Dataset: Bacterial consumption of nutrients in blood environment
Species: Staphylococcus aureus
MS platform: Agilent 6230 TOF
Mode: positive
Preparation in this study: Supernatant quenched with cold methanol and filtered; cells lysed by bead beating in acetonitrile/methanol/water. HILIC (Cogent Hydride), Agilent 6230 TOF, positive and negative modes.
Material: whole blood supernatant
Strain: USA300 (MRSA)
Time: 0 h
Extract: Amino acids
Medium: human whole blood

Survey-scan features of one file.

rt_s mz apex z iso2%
111 296.128 1.1e4 - -
111 352.145 1.0e4 - -
111 507.221 1.0e4 - -
111 298.114 1.0e4 - -
111 766.527 1.0e4 - -
111 508.226 9.9e3 - -
111 227.164 9.5e3 - -
111 444.330 9.3e3 - -
111 588.272 8.8e3 - -
111 225.112 8.8e3 - -
111 245.103 8.7e3 - -
111 925.397 8.7e3 - -
112 394.345 4.2e4 - -
112 489.206 3.1e4 - -
112 132.138 1.8e4 - -
112 520.329 1.8e4 - -
112 462.203 1.8e4 - -
112 1040.442 1.7e4 - -
112 996.417 1.5e4 - -
112 806.354 1.4e4 1 -
112 580.308 1.2e4 - -
112 712.388 1.2e4 - -
112 583.261 1.1e4 - -
112 524.376 1.0e4 - -
112 502.240 1.0e4 - -
112 528.402 9.8e3 - -
112 512.410 8.2e3 - -
112 533.263 7.8e3 - -
112 838.350 7.7e3 - -
113 707.286 3.6e4 1 -
113 816.373 1.8e4 - -
113 492.255 1.2e4 - -
113 440.231 1.1e4 - -
113 405.169 7.7e3 - -
114 438.378 2.7e4 - -
114 349.145 1.7e4 - -
114 150.113 1.5e4 - -
114 461.192 1.5e4 - -
114 881.349 1.5e4 1 -
114 596.264 1.1e4 - -
